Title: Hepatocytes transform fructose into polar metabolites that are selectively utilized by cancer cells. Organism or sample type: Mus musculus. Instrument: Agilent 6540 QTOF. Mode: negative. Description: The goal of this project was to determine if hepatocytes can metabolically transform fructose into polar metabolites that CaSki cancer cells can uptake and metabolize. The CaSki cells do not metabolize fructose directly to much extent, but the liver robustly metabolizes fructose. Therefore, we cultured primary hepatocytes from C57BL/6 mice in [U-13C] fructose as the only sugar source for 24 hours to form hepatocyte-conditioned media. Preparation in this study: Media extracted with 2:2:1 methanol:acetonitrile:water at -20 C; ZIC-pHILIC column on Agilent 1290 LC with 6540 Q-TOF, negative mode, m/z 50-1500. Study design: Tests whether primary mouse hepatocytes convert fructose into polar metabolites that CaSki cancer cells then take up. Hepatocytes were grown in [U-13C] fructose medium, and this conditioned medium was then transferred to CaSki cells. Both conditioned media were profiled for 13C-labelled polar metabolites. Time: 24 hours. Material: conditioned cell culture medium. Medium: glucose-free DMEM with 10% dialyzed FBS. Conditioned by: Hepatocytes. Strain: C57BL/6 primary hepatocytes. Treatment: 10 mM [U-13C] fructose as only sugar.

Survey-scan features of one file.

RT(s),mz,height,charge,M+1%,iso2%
634,235.995,8.9e2,-,-,-
635,262.007,2.9e3,-,-,-
635,230.991,1.5e3,-,-,-
635,314.968,8.7e2,-,-,-
636,321.066,2.4e3,-,-,-
636,236.991,2.2e3,-,-,-
637,137.029,1.4e3,-,-,-
638,338.975,9.8e2,-,-,-
638,158.991,7.6e2,-,-,-
640,107.936,9.1e2,-,-,-
641,338.910,9.3e2,-,-,-
641,154.060,8.9e2,-,-,-
641,161.043,6.9e2,-,-,-
643,182.998,1.7e3,-,-,-
643,207.017,9.6e2,-,-,-
644,328.919,1.4e3,-,-,-
644,151.000,1.1e3,-,-,-
645,180.992,8.7e2,-,-,-
647,346.876,2.0e3,-,-,-
647,222.987,8.1e2,-,-,-
648,166.979,2.6e3,-,-,-
648,467.098,1.0e3,-,-,-
649,195.997,1.1e3,-,-,-
649,207.021,9.7e2,-,-,-
649,282.985,9.7e2,-,-,-
649,156.949,8.8e2,-,-,-
650,198.994,8.7e2,-,-,-
650,158.996,8.6e2,-,-,-
650,262.959,7.3e2,-,-,-
651,125.902,1.4e3,-,-,-
652,234.926,1.6e3,-,-,-
652,87.009,1.1e3,-,-,-
652,194.870,7.4e2,-,-,-
652,212.921,7.4e2,-,-,-
653,293.180,2.5e3,-,-,-
653,252.938,1.6e3,-,-,-
653,191.135,1.2e3,-,-,-
653,161.013,1.1e3,-,-,-
653,180.991,7.8e2,-,-,-
655,388.972,1.4e3,-,-,-
